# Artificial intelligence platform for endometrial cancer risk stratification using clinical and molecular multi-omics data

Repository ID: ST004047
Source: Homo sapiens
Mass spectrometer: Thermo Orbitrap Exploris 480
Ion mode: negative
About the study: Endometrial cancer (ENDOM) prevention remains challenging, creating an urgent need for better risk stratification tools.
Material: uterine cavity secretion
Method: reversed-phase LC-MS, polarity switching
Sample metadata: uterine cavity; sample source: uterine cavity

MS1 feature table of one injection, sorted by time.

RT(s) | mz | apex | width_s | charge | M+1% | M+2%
50 | 303.082 | 1.9e6 | 3 | - | - | -
50 | 260.023 | 1.9e6 | 3 | - | - | -
50 | 187.991 | 1.8e6 | 3 | - | - | -
50 | 129.019 | 1.8e6 | 6 | - | - | -
50 | 288.877 | 1.7e6 | 3 | - | - | -
50 | 157.863 | 1.6e6 | 4 | - | - | -
50 | 693.064 | 1.6e6 | 3 | - | - | -
50 | 238.025 | 1.5e6 | 3 | - | - | -
50 | 226.977 | 1.5e6 | 3 | - | - | -
50 | 215.886 | 1.5e6 | 3 | - | - | -
50 | 320.062 | 1.5e6 | 7 | - | - | -
50 | 302.052 | 1.4e6 | 6 | - | - | -
50 | 110.025 | 1.3e6 | 2 | - | - | -
50 | 200.056 | 1.3e6 | 3 | - | - | -
50 | 395.003 | 1.3e6 | 3 | - | - | -
50 | 262.025 | 1.3e6 | 3 | - | - | -
50 | 327.029 | 1.2e6 | 3 | - | - | -
50 | 735.049 | 1.1e6 | 3 | - | - | -
50 | 160.062 | 1.1e6 | 4 | - | - | -
50 | 305.047 | 1.1e6 | 3 | - | - | -
50 | 188.056 | 1.1e6 | 5 | - | - | -
50 | 72.993 | 1.1e6 | 7 | - | - | -
50 | 554.123 | 1.1e6 | 6 | - | - | -
50 | 178.018 | 1.1e6 | 3 | - | - | -
50 | 199.073 | 1.1e6 | 3 | - | - | -
50 | 310.102 | 1.0e6 | 3 | - | - | -
50 | 217.083 | 9.9e5 | 3 | - | - | -
50 | 240.050 | 9.7e5 | 3 | - | - | -
50 | 461.973 | 9.2e5 | 3 | - | - | -
50 | 194.013 | 8.8e5 | 3 | - | - | -
50 | 289.104 | 8.6e5 | 3 | - | - | -
50 | 406.011 | 7.9e5 | 3 | - | - | -
50 | 208.984 | 7.8e5 | 4 | - | - | -
50 | 453.075 | 7.6e5 | 3 | - | - | -
50 | 250.948 | 7.2e5 | 3 | - | - | -
50 | 384.988 | 6.9e5 | 3 | - | - | -
50 | 328.045 | 6.7e5 | 3 | - | - | -
50 | 162.957 | 6.5e5 | 3 | - | - | -
50 | 256.094 | 6.0e5 | 3 | - | - | -
50 | 231.999 | 6.0e5 | 4 | - | - | -
50 | 651.098 | 5.9e5 | 4 | - | - | -
50 | 196.028 | 5.7e5 | 5 | - | - | -
50 | 156.030 | 4.8e5 | 3 | - | - | -
50 | 203.799 | 4.3e5 | 7 | - | - | -
50 | 147.030 | 4.1e6 | 4 | - | - | -
50 | 362.051 | 3.4e6 | 3 | - | - | -
50 | 71.014 | 2.4e6 | 7 | - | - | -
50 | 193.816 | 2.1e6 | 7 | - | - | -
50 | 101.024 | 2.0e6 | 7 | - | - | -
50 | 125.873 | 1.7e6 | 3 | - | - | -
50 | 198.808 | 1.5e6 | 7 | - | - | -
50 | 305.018 | 1.4e6 | 3 | - | - | -
50 | 306.077 | 1.3e6 | 5 | - | - | -
50 | 161.046 | 1.3e6 | 5 | - | - | -
50 | 720.060 | 1.2e6 | 3 | - | - | -
50 | 382.990 | 1.1e6 | 3 | - | - | -
50 | 159.860 | 1.1e6 | 3 | - | - | -
50 | 376.067 | 1.0e6 | 3 | - | - | -
50 | 347.040 | 1.0e6 | 3 | - | - | -
50 | 342.044 | 8.5e5 | 5 | - | - | -
50 | 95.095 | 8.0e5 | 3 | - | - | -
50 | 314.018 | 7.8e5 | 4 | - | - | -
50 | 318.061 | 7.7e5 | 3 | - | - | -
50 | 572.079 | 7.5e5 | 3 | - | - | -
50 | 944.885 | 7.5e5 | 3 | - | - | -
50 | 224.023 | 7.4e5 | 3 | - | - | -
50 | 85.029 | 7.1e5 | 7 | - | - | -
50 | 294.933 | 6.7e5 | 14 | - | - | -
50 | 122.894 | 5.0e5 | 9 | - | - | -
50 | 289.068 | 4.6e5 | 3 | - | - | -
50 | 288.922 | 4.3e5 | 3 | - | - | -
51 | 947.785 | 3.7e6 | 7 | - | - | -
51 | 115.004 | 3.3e6 | 12 | - | - | -
51 | 588.075 | 1.1e6 | 3 | - | - | -
51 | 558.064 | 1.0e6 | 3 | - | - | -
51 | 751.022 | 9.9e5 | 3 | - | - | -
51 | 398.100 | 6.0e5 | 3 | - | - | -
51 | 664.117 | 3.8e5 | 4 | - | - | -
51 | 195.805 | 3.7e5 | 13 | - | - | -
52 | 96.960 | 3.0e6 | 2 | - | - | -
52 | 376.118 | 2.5e6 | 3 | - | - | -
52 | 160.007 | 2.4e6 | 3 | - | - | -
52 | 73.029 | 2.0e6 | 6 | - | - | -
52 | 217.966 | 8.2e5 | 3 | - | - | -
52 | 173.009 | 7.7e5 | 6 | - | - | -
52 | 99.009 | 5.9e5 | 5 | - | - | -
52 | 366.760 | 5.7e5 | 8 | - | - | -
52 | 144.067 | 4.6e5 | 17 | - | - | -
52 | 346.728 | 4.0e5 | 6 | - | - | -
52 | 341.904 | 3.8e5 | 7 | - | - | -
52 | 160.999 | 2.4e6 | 3 | - | - | -
52 | 259.022 | 1.8e6 | 21 | - | - | -
52 | 111.009 | 1.6e6 | 18 | - | - | -
52 | 215.054 | 1.2e6 | 3 | - | - | -
52 | 229.012 | 9.9e5 | 21 | - | - | -
52 | 136.892 | 9.8e5 | 9 | - | - | -
52 | 369.590 | 8.4e5 | 9 | 2 | 33 | -
52 | 162.996 | 7.3e5 | 3 | - | - | -
52 | 516.609 | 6.7e5 | 6 | - | - | -
52 | 185.043 | 6.7e5 | 4 | - | - | -
52 | 426.716 | 6.5e5 | 5 | - | - | -
52 | 478.619 | 6.3e5 | 7 | - | - | -
52 | 444.673 | 5.9e5 | 5 | - | - | -
52 | 245.114 | 5.9e5 | 5 | - | - | -
52 | 243.967 | 5.8e5 | 18 | - | - | -
52 | 270.845 | 5.1e5 | 9 | - | - | -
52 | 418.663 | 5.0e5 | 6 | - | - | -
52 | 574.568 | 4.9e5 | 6 | - | - | -
52 | 410.742 | 4.7e5 | 8 | - | - | -
52 | 384.718 | 4.6e5 | 5 | - | - | -
52 | 360.704 | 4.0e5 | 6 | - | - | -
52 | 596.533 | 3.8e5 | 7 | - | - | -
52 | 502.631 | 3.7e5 | 7 | - | - | -
52 | 548.557 | 3.7e5 | 7 | - | - | -
53 | 116.972 | 1.7e6 | 3 | - | - | -
53 | 126.898 | 1.1e6 | 7 | - | - | -
53 | 352.783 | 8.1e5 | 15 | - | - | -
53 | 277.086 | 6.9e5 | 3 | - | - | -
53 | 948.786 | 6.4e5 | 7 | - | - | -
53 | 536.578 | 6.3e5 | 6 | - | - | -
53 | 330.801 | 5.4e5 | 7 | - | - | -
53 | 211.971 | 5.2e5 | 7 | - | - | -
53 | 590.542 | 5.1e5 | 8 | - | - | -
53 | 219.077 | 4.9e5 | 5 | - | - | -
53 | 400.692 | 4.6e5 | 8 | - | - | -
53 | 532.583 | 4.6e5 | 7 | - | - | -
53 | 266.005 | 4.5e5 | 10 | - | - | -
53 | 446.671 | 4.4e5 | 7 | - | - | -
53 | 552.552 | 4.1e5 | 3 | - | - | -
53 | 416.666 | 3.7e5 | 7 | - | - | -
54 | 426.022 | 3.7e6 | 13 | 1 | 16 | -
54 | 350.786 | 6.5e5 | 10 | - | - | -
54 | 136.918 | 6.5e5 | 6 | - | - | -
54 | 272.842 | 5.4e5 | 14 | - | - | -
54 | 198.918 | 4.9e5 | 11 | - | - | -
54 | 594.536 | 4.5e5 | 8 | - | - | -
54 | 154.928 | 3.2e6 | 12 | - | - | -
54 | 134.895 | 3.1e6 | 10 | - | - | -
54 | 156.925 | 1.1e6 | 11 | - | - | -
54 | 153.869 | 8.0e5 | 11 | - | - | -
54 | 216.928 | 6.9e5 | 9 | - | - | -
54 | 212.887 | 6.8e5 | 8 | - | - | -
54 | 130.889 | 6.4e5 | 8 | - | - | -
54 | 88.988 | 5.7e5 | 10 | - | - | -
54 | 328.804 | 4.8e5 | 13 | - | - | -
54 | 155.866 | 4.8e5 | 11 | - | - | -
54 | 354.780 | 4.7e5 | 11 | - | - | -
54 | 310.798 | 4.7e5 | 8 | - | - | -
54 | 197.056 | 4.1e5 | 6 | - | - | -
55 | 170.944 | 1.2e6 | 4 | - | - | -
55 | 292.827 | 8.5e5 | 11 | - | - | -
55 | 294.824 | 8.2e5 | 12 | - | - | -
55 | 368.757 | 6.6e5 | 10 | - | - | -
55 | 308.801 | 5.8e5 | 9 | - | - | -
55 | 171.007 | 5.7e5 | 19 | - | - | -
55 | 287.987 | 5.1e5 | 17 | - | - | -
55 | 128.892 | 4.9e5 | 14 | - | - | -
55 | 346.775 | 4.8e5 | 9 | - | - | -
55 | 172.941 | 4.7e5 | 3 | - | - | -
55 | 214.884 | 4.3e5 | 9 | - | - | -
55 | 370.754 | 4.3e5 | 11 | - | - | -
56 | 248.960 | 2.9e6 | 3 | - | - | -
56 | 116.972 | 2.4e6 | 3 | - | - | -
56 | 224.999 | 6.3e5 | 5 | - | - | -
56 | 69.999 | 5.1e5 | 3 | - | - | -
56 | 74.962 | 5.0e5 | 3 | - | - | -
56 | 152.978 | 4.5e5 | 3 | - | - | -
56 | 344.778 | 4.0e5 | 8 | - | - | -
56 | 424.719 | 3.8e5 | 9 | - | - | -
56 | 126.899 | 1.2e6 | 14 | - | - | -
56 | 273.827 | 4.3e5 | 9 | - | - | -
57 | 300.049 | 2.2e6 | 24 | - | - | -
58 | 118.970 | 1.1e6 | 17 | - | - | -
58 | 254.775 | 5.7e5 | 11 | - | - | -
58 | 425.081 | 2.9e6 | 26 | - | - | -
58 | 126.911 | 1.3e6 | 15 | - | - | -
58 | 178.973 | 8.2e5 | 25 | - | - | -
58 | 245.804 | 7.2e5 | 7 | - | - | -
58 | 132.946 | 4.7e5 | 11 | - | - | -
58 | 200.805 | 3.9e5 | 8 | - | - | -
58 | 250.843 | 3.7e5 | 11 | - | - | -
59 | 252.778 | 9.3e5 | 11 | - | - | -
59 | 291.741 | 5.4e5 | 5 | - | - | -
60 | 116.972 | 2.7e6 | 5 | - | - | -
60 | 226.830 | 1.8e6 | 9 | - | - | -
60 | 287.747 | 1.7e6 | 6 | - | - | -
60 | 289.744 | 1.6e6 | 6 | - | - | -
60 | 213.889 | 8.8e5 | 7 | - | - | -
60 | 112.052 | 8.1e5 | 4 | - | - | -
60 | 222.969 | 3.9e5 | 13 | - | - | -
60 | 259.816 | 6.5e5 | 5 | - | - | -
60 | 447.063 | 6.0e5 | 30 | - | - | -
61 | 257.819 | 1.6e6 | 7 | - | - | -
61 | 255.822 | 1.4e6 | 7 | - | - | -
61 | 402.011 | 4.3e5 | 19 | - | - | -
62 | 253.809 | 4.0e6 | 8 | - | - | -
62 | 212.021 | 7.3e5 | 25 | - | - | -
62 | 219.845 | 4.4e5 | 8 | - | - | -
62 | 354.061 | 1.2e6 | 12 | - | - | -
62 | 247.014 | 9.1e5 | 15 | - | - | -
